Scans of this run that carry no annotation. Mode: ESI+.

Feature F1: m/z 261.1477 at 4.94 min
```text
[201.0621,145]
[178.9592,68]
[178.0079,102]
[160.0365,97]
[159.0285,97]
[158.9936,226]
[141.0056,243]
[140.0017,530]
[99.9776,283]
[98.9753,1000]
```

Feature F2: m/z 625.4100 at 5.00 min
```text
[625.4106,1000]
[608.5132,21]
[565.2596,41]
[565.0516,41]
[509.1904,29]
[503.3291,19]
[341.3071,12]
[339.2834,32]
[338.2729,16]
[131.0818,15]
[105.0701,139]
```

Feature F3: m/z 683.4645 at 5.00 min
```text
[683.4651,1000]
[624.4382,14]
[623.3289,75]
[623.3077,28]
[622.3180,84]
[567.2656,13]
[301.1415,7]
[265.2722,18]
[264.2709,6]
[88.1135,11]
[59.0627,58]
```

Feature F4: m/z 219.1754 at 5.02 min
```text
[219.1724,1000]
[203.1436,224]
[188.1193,32]
[175.1466,31]
[173.0927,41]
[170.1066,20]
[161.1323,16]
[161.0933,19]
[159.0328,195]
[158.9939,113]
[147.1157,37]
[145.1012,19]
[142.0816,24]
[133.0963,68]
[121.1000,51]
[119.0849,36]
[116.9887,17]
[105.0724,45]
[98.9754,738]
[93.0705,15]
[91.0546,24]
[83.0496,21]
[81.0688,18]
[55.0577,15]
[54.9866,52]
```

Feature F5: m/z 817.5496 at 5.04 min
```text
[817.5509,1000]
[800.5251,41]
[799.5786,8]
[758.5071,18]
[744.4623,53]
[688.3972,156]
[634.5156,38]
[632.3343,134]
[576.2686,48]
[526.2890,22]
[505.2431,6]
[470.2280,24]
[364.1860,16]
[219.1733,196]
[184.0721,12]
[179.1045,19]
[163.1099,48]
```

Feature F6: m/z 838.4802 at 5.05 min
```text
[838.4826,1000]
[821.5348,265]
[803.5231,73]
[779.4692,25]
[649.5188,28]
[385.2738,590]
[339.2894,793]
```

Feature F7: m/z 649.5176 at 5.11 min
```text
[649.5170,1000]
[647.4408,17]
[576.2787,5]
[562.4088,22]
[561.4930,11]
[393.2253,7]
[267.2186,7]
[265.2485,11]
[184.0739,20]
```

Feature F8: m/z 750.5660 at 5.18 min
```text
[750.5621,1000]
[691.4326,577]
[567.4391,552]
[545.4559,139]
[496.3422,30]
[184.0726,260]
[146.9810,81]
```

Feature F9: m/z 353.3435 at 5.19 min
```text
[353.3409,1000]
[336.2910,29]
[335.3328,57]
[335.2049,86]
[321.3235,84]
[285.2766,79]
[232.9603,143]
[128.9519,35]
[123.1145,17]
[97.0996,31]
[87.0975,15]
[74.0979,92]
[69.0983,26]
[69.0712,568]
[59.0597,12]
[57.0803,24]
[57.0734,35]
```

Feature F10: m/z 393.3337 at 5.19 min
```text
[393.3333,1000]
[376.2592,159]
[375.3631,34]
[281.1671,170]
[169.0480,23]
[169.0368,23]
[168.0383,79]
[167.0334,138]
[151.0278,279]
[150.0871,22]
[150.0251,701]
[149.0220,514]
[113.1336,69]
[71.0839,30]
[57.0702,87]
```

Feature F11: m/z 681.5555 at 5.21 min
```text
[681.5526,1000]
[679.3680,19]
[664.4587,8]
[622.4815,221]
[621.3969,8]
[621.3095,84]
[565.2421,29]
[509.1905,21]
[498.4854,177]
[492.4766,9]
[474.4702,11]
[468.4746,16]
[453.1294,7]
[413.2573,8]
[280.2556,10]
[185.0769,6]
```

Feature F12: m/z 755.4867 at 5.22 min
```text
[755.4828,1000]
[753.1038,19]
[737.5193,39]
[697.5250,751]
[696.4927,30]
[696.4643,86]
[638.4503,284]
[572.4993,25]
[572.4714,94]
[550.4919,37]
[514.4585,127]
[339.2898,18]
[337.2747,49]
[184.0712,59]
[146.9807,19]
```

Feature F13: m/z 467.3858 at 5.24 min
```text
[467.3874,1000]
[458.7851,21]
[450.3973,5]
[449.4304,16]
[449.4169,11]
[435.3863,60]
[407.3601,10]
[407.3131,25]
[385.3146,20]
[313.2781,18]
[129.1397,6]
[95.0865,11]
```

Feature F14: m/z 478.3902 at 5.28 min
```text
[478.3918,604]
[88.1122,1000]
```

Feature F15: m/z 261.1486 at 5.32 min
```text
[175.1236,62]
[163.1554,239]
[160.0388,355]
[159.0291,383]
[159.0017,413]
[158.9928,59]
[141.0068,167]
[140.9619,111]
[140.0017,545]
[99.9771,234]
[98.9756,1000]
[71.9522,79]
```

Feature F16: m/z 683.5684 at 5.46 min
```text
[683.5655,1000]
[666.4518,20]
[624.4930,314]
[500.5410,8]
[500.5010,157]
[494.4932,45]
[476.4913,13]
[405.3313,7]
[86.0981,6]
```

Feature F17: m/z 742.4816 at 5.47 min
```text
[742.4788,1000]
[740.0942,8]
[683.4748,9]
[683.4048,203]
[601.5184,10]
[559.4752,8]
[559.4159,17]
[521.4526,6]
[184.0718,65]
[162.9551,37]
```

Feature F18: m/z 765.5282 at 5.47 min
```text
[765.5227,1000]
[722.5042,12]
[707.5298,24]
[706.5316,31]
[706.4472,65]
[683.5512,18]
[641.5034,20]
[624.5071,97]
[582.4680,39]
[582.4537,58]
[580.5403,72]
[576.5070,237]
[575.5059,57]
[503.2921,15]
[340.2936,40]
[339.2879,25]
[184.0736,71]
```

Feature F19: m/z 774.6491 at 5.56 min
```text
[774.6425,466]
[716.5218,36]
[715.4374,92]
[714.5238,24]
[633.4763,38]
[602.5250,83]
[591.4916,31]
[591.4393,81]
[589.5193,1000]
[575.5017,43]
[339.2871,73]
[184.0725,658]
[86.0965,49]
```

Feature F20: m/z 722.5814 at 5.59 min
```text
[722.5854,1000]
[705.4796,39]
[663.4463,78]
[652.4707,49]
[539.4704,11]
[539.4482,11]
[539.4327,29]
[537.4991,23]
[528.4740,100]
[427.3806,15]
[186.0789,11]
[185.0750,49]
[184.0724,344]
```

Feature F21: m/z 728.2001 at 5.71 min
```text
[669.4980,36]
[669.4434,39]
[545.4448,40]
[544.4418,24]
[185.0749,55]
[184.0726,1000]
```

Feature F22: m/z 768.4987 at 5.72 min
```text
[768.4967,1000]
[752.5203,5]
[709.4218,235]
[693.4509,15]
[627.5369,23]
[627.5208,6]
[585.4278,19]
[577.5184,9]
[569.4542,39]
[547.4753,16]
[184.0728,63]
[162.9554,27]
```

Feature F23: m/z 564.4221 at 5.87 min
```text
[564.4303,1000]
[547.4036,992]
[545.6759,29]
[379.2152,253]
[361.2058,206]
[289.1830,279]
[211.0273,144]
[193.0159,300]
[169.1986,34]
[167.1782,26]
[120.9952,437]
[85.1026,35]
[71.0876,22]
```

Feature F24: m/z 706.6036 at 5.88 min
```text
[688.5750,40]
[187.0803,45]
[186.0778,327]
[185.0765,407]
[184.0735,1000]
[124.9997,23]
```

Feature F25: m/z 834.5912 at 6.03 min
```text
[834.5807,1000]
[831.8916,13]
[788.5755,11]
[747.4952,66]
[692.4500,38]
[676.4531,69]
[675.4432,23]
[649.5156,194]
[647.4509,99]
[645.4903,19]
[632.4275,20]
[627.5331,78]
[604.3926,16]
[595.3464,8]
[576.3627,27]
[563.3575,84]
[504.3461,8]
[494.2890,12]
[465.2503,9]
[410.1960,11]
[354.1313,11]
[341.3037,10]
[262.0501,44]
[222.0876,15]
[207.9971,175]
[184.0725,318]
```

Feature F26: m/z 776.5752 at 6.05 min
```text
[776.5729,1000]
[717.4400,26]
[635.5036,959]
[593.4583,45]
[591.5355,671]
[184.0725,223]
```

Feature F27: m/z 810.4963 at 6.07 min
```text
[808.0610,54]
[807.9948,90]
[807.9353,48]
[792.5608,54]
[767.5132,41]
[767.4623,189]
[752.5590,47]
[752.5210,68]
[751.5204,100]
[728.5687,155]
[728.5192,479]
[725.5618,50]
[723.4935,51]
[669.5352,128]
[669.4833,376]
[651.5334,47]
[647.5060,175]
[627.5373,89]
[625.5201,1000]
[603.5341,132]
[339.2905,74]
[262.0497,413]
[207.9975,219]
[186.0765,159]
[185.0763,159]
[184.0736,782]
```

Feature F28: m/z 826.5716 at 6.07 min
```text
[826.5832,1000]
[768.5522,16]
[767.5227,7]
[767.4648,26]
[766.5382,9]
[766.5011,6]
[739.4574,22]
[728.5157,6]
[643.5504,9]
[643.4752,10]
[641.5515,173]
[627.5356,270]
[504.3194,6]
[457.2014,9]
[355.3185,9]
[341.3059,30]
[184.0721,76]
```

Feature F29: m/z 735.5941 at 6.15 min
```text
[733.1970,38]
[187.0800,48]
[186.0773,345]
[185.0760,443]
[184.0730,1000]
[124.9992,25]
```

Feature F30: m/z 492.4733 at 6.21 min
```text
[492.4773,1000]
[474.4676,91]
[462.4675,21]
[282.2776,30]
[264.2674,313]
[254.2470,95]
[252.2681,36]
[236.2354,750]
[224.2364,50]
```

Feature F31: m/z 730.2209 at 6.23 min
```text
[589.5107,50]
[185.0756,28]
[184.0724,1000]
[124.9995,23]
```

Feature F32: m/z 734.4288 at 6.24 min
```text
[732.1919,64]
[186.0774,246]
[185.0757,505]
[184.0727,1000]
[124.9994,38]
```

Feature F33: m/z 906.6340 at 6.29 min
```text
[889.5807,143]
[629.5496,1000]
[341.3040,65]
```

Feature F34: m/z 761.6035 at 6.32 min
```text
[759.1268,42]
[187.0802,48]
[186.0777,344]
[185.0764,477]
[184.0733,1000]
[124.9995,25]
```

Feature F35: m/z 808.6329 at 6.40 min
```text
[805.9838,122]
[522.3561,41]
[184.0731,1000]
[124.9999,68]
[86.0978,30]
```

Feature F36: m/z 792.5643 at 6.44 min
```text
[651.5264,1000]
[650.5226,126]
[649.5189,96]
[609.4851,22]
[607.5571,307]
[606.5542,58]
[605.5492,51]
```

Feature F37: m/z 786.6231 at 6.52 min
```text
[784.0560,84]
[186.0773,209]
[185.0757,483]
[184.0728,1000]
[124.9993,37]
```

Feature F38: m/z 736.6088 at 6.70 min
```text
[734.2086,32]
[186.0773,140]
[185.0761,341]
[184.0732,1000]
[124.9992,23]
```

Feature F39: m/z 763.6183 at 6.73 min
```text
[761.1390,57]
[187.0809,62]
[186.0782,418]
[185.0767,543]
[184.0737,1000]
[124.9998,33]
```

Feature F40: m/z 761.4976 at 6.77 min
```text
[759.1379,122]
[497.3417,21]
[185.0746,326]
[184.9566,70]
[184.0723,1000]
[124.9997,76]
[86.0977,38]
```

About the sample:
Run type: pooled QC
Method: QTOF positive mode
Title: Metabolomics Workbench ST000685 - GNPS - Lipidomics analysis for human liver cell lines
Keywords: Metabolomics Workbench, ST000685, MS analysis
MassIVE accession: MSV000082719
